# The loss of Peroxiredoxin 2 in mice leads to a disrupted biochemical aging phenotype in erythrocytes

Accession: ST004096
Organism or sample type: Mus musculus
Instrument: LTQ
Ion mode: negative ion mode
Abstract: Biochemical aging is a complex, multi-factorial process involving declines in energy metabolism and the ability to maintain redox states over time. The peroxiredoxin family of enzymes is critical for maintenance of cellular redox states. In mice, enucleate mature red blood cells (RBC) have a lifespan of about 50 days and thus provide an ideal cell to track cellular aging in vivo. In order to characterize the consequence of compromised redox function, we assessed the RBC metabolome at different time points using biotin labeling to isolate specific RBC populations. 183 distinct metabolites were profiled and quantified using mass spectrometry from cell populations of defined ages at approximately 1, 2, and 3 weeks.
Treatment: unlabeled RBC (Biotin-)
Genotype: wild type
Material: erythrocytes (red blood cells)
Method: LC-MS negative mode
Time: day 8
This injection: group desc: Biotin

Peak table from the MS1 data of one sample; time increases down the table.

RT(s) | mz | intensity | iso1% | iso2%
324 | 272.4 | 1.4e4 | - | -
324 | 429.2 | 1.2e4 | - | -
324 | 857.1 | 1.0e4 | - | -
324 | 595.4 | 8.6e3 | - | -
324 | 662.7 | 8.4e3 | - | -
324 | 320.7 | 7.9e3 | - | -
324 | 433.3 | 6.7e3 | - | -
324 | 775.4 | 4.1e3 | - | -
324 | 408.4 | 3.6e3 | - | -
324 | 633.0 | 3.4e3 | - | -
325 | 259.0 | 1.0e4 | - | -
325 | 637.1 | 1.0e4 | - | -
325 | 872.5 | 9.5e3 | - | -
325 | 521.2 | 7.9e3 | - | -
325 | 596.4 | 6.6e3 | - | -
325 | 427.0 | 4.4e3 | - | -
325 | 210.1 | 3.4e3 | - | -
325 | 335.5 | 3.0e3 | - | -
325 | 411.4 | 9.4e3 | - | -
325 | 389.2 | 9.2e3 | - | -
325 | 513.3 | 8.9e3 | - | -
325 | 496.2 | 8.0e3 | - | -
325 | 372.6 | 7.7e3 | - | -
325 | 594.1 | 5.8e3 | - | -
325 | 465.4 | 5.1e3 | - | -
325 | 452.8 | 4.4e3 | - | -
325 | 487.4 | 4.1e3 | - | -
325 | 494.6 | 4.1e3 | - | -
325 | 795.3 | 3.1e3 | - | -
325 | 538.5 | 2.4e3 | - | -
326 | 808.2 | 1.1e4 | - | -
326 | 393.6 | 9.0e3 | - | -
326 | 867.1 | 8.9e3 | - | -
326 | 779.9 | 7.6e3 | - | -
326 | 235.2 | 6.5e3 | - | -
326 | 432.5 | 5.7e3 | - | -
326 | 580.0 | 5.5e3 | - | -
326 | 842.3 | 5.4e3 | - | -
326 | 478.3 | 5.4e3 | - | -
326 | 194.2 | 5.4e3 | - | -
326 | 527.1 | 4.6e3 | - | -
326 | 572.6 | 3.9e3 | - | -
326 | 707.9 | 3.8e3 | - | -
326 | 607.0 | 1.5e4 | - | -
326 | 748.8 | 1.2e4 | - | -
326 | 396.4 | 1.1e4 | - | -
326 | 749.9 | 1.1e4 | - | -
326 | 581.3 | 8.8e3 | - | -
326 | 477.4 | 8.5e3 | - | -
326 | 464.7 | 8.5e3 | - | -
326 | 369.3 | 7.7e3 | - | -
326 | 863.3 | 6.3e3 | - | -
326 | 803.5 | 5.9e3 | - | -
326 | 635.0 | 5.4e3 | - | -
326 | 534.1 | 5.2e3 | - | -
326 | 220.2 | 4.9e3 | - | -
326 | 776.1 | 4.6e3 | - | -
326 | 377.1 | 4.5e3 | - | -
326 | 691.7 | 4.4e3 | - | -
326 | 902.8 | 4.3e3 | - | -
326 | 503.5 | 4.1e3 | - | -
326 | 262.3 | 3.7e3 | - | -
326 | 890.4 | 3.3e3 | - | -
326 | 648.0 | 1.4e4 | - | -
326 | 315.2 | 1.1e4 | - | -
326 | 349.2 | 9.8e3 | - | -
326 | 505.0 | 9.3e3 | - | -
326 | 440.4 | 8.6e3 | - | -
326 | 471.3 | 8.0e3 | - | -
326 | 663.9 | 7.4e3 | - | -
326 | 665.0 | 7.4e3 | - | -
326 | 624.9 | 6.1e3 | - | -
326 | 181.2 | 6.1e3 | - | -
326 | 611.1 | 5.9e3 | - | -
326 | 552.4 | 5.4e3 | - | -
326 | 206.4 | 5.3e3 | - | -
326 | 635.7 | 4.8e3 | - | -
326 | 202.2 | 4.1e3 | - | -
326 | 450.4 | 3.8e3 | - | -
326 | 548.3 | 3.8e3 | - | -
326 | 676.0 | 3.6e3 | - | -
327 | 620.6 | 9.6e3 | - | -
327 | 337.2 | 8.4e3 | - | -
327 | 835.3 | 7.6e3 | - | -
327 | 709.1 | 7.2e3 | - | -
327 | 886.9 | 6.5e3 | - | -
327 | 128.2 | 4.5e3 | - | -
327 | 639.7 | 4.4e3 | - | -
327 | 592.4 | 1.1e4 | 53 | -
327 | 647.5 | 7.1e3 | - | -
327 | 645.5 | 5.9e3 | - | -
327 | 384.6 | 4.9e3 | - | -
327 | 127.1 | 4.9e3 | - | -
327 | 626.2 | 4.8e3 | - | -
327 | 594.7 | 4.7e3 | - | -
327 | 358.2 | 4.3e3 | - | -
327 | 577.6 | 3.8e3 | - | -
327 | 928.0 | 3.7e3 | - | -
328 | 380.6 | 1.3e4 | - | -
328 | 320.5 | 1.1e4 | - | -
328 | 391.4 | 9.6e3 | - | -
328 | 774.6 | 6.5e3 | - | -
328 | 659.1 | 4.8e3 | - | -
328 | 737.5 | 4.4e3 | - | -
328 | 126.2 | 3.9e3 | - | -
328 | 683.8 | 3.3e3 | - | -
328 | 192.1 | 1.9e3 | - | -
328 | 378.4 | 1.5e4 | - | -
328 | 652.5 | 8.3e3 | - | -
328 | 837.2 | 7.2e3 | - | -
328 | 664.5 | 6.3e3 | - | -
328 | 887.3 | 5.7e3 | - | -
328 | 486.1 | 3.2e3 | - | -
328 | 222.3 | 1.2e4 | - | -
328 | 437.3 | 1.1e4 | - | -
328 | 618.3 | 9.8e3 | - | -
328 | 858.5 | 9.7e3 | - | -
328 | 541.2 | 7.2e3 | - | -
328 | 456.6 | 5.9e3 | - | -
328 | 810.3 | 5.3e3 | - | -
328 | 627.4 | 5.1e3 | - | -
328 | 478.7 | 4.8e3 | - | -
328 | 451.2 | 3.0e3 | - | -
329 | 187.2 | 1.2e4 | - | -
329 | 521.6 | 1.1e4 | - | -
329 | 442.3 | 8.6e3 | - | -
329 | 356.8 | 8.0e3 | - | -
329 | 549.5 | 7.6e3 | - | -
329 | 529.5 | 6.4e3 | - | -
329 | 574.5 | 5.6e3 | - | -
329 | 752.5 | 3.8e3 | - | -
329 | 862.2 | 1.4e4 | - | -
329 | 375.1 | 1.1e4 | - | -
329 | 653.5 | 9.1e3 | - | -
329 | 536.4 | 7.9e3 | - | -
329 | 806.0 | 7.4e3 | - | -
329 | 823.4 | 6.5e3 | - | -
329 | 476.9 | 6.3e3 | - | -
329 | 467.9 | 6.1e3 | - | -
329 | 676.6 | 6.0e3 | - | -
329 | 132.2 | 5.9e3 | - | -
329 | 854.4 | 5.1e3 | - | -
329 | 100.3 | 4.5e3 | - | -
330 | 821.4 | 1.2e4 | - | -
330 | 886.1 | 1.2e4 | - | -
330 | 454.5 | 1.0e4 | - | -
330 | 367.4 | 1.0e4 | - | -
330 | 777.6 | 9.9e3 | - | -
330 | 880.0 | 8.4e3 | - | -
330 | 395.3 | 8.3e3 | - | -
330 | 904.5 | 7.7e3 | - | -
330 | 170.3 | 7.3e3 | - | -
330 | 188.2 | 7.2e3 | - | -
330 | 274.5 | 6.5e3 | - | -
330 | 702.4 | 6.4e3 | - | -
330 | 641.9 | 5.8e3 | - | -
330 | 708.5 | 5.5e3 | - | -
330 | 877.4 | 5.0e3 | - | -
330 | 562.4 | 4.9e3 | - | -
330 | 883.0 | 4.8e3 | - | -
330 | 498.5 | 4.1e3 | - | -
330 | 773.9 | 4.0e3 | - | -
330 | 364.1 | 3.9e3 | - | -
330 | 582.4 | 3.4e3 | - | -
330 | 646.6 | 1.5e4 | - | -
330 | 353.2 | 1.4e4 | - | -
330 | 861.3 | 1.3e4 | - | -
330 | 401.4 | 1.2e4 | - | -
330 | 468.8 | 1.0e4 | - | -
330 | 469.8 | 9.8e3 | - | -
330 | 690.0 | 9.3e3 | - | -
330 | 918.4 | 9.1e3 | - | -
330 | 504.3 | 8.4e3 | - | -
330 | 724.4 | 6.6e3 | - | -
330 | 294.3 | 5.6e3 | - | -
330 | 864.1 | 5.5e3 | - | -
330 | 622.8 | 4.5e3 | - | -
330 | 217.1 | 3.9e3 | - | -
330 | 210.1 | 3.7e3 | - | -
330 | 686.6 | 3.4e3 | - | -
330 | 811.0 | 3.4e3 | - | -
330 | 499.2 | 3.0e3 | - | -
330 | 836.1 | 1.5e4 | - | -
330 | 481.4 | 1.1e4 | - | -
330 | 595.4 | 9.7e3 | - | -
330 | 251.3 | 8.7e3 | - | -
330 | 412.0 | 8.1e3 | - | -
330 | 533.5 | 6.9e3 | - | -
330 | 413.2 | 6.5e3 | - | -
330 | 605.6 | 6.0e3 | - | -
330 | 344.3 | 6.0e3 | - | -
330 | 162.2 | 4.7e3 | - | -
330 | 736.2 | 3.9e3 | - | -
331 | 902.6 | 8.7e3 | - | -
331 | 619.4 | 7.9e3 | - | -
331 | 773.6 | 7.6e3 | - | -
331 | 443.4 | 6.3e3 | - | -
331 | 579.6 | 6.3e3 | - | -
331 | 607.9 | 6.0e3 | - | -
331 | 694.5 | 5.8e3 | - | -
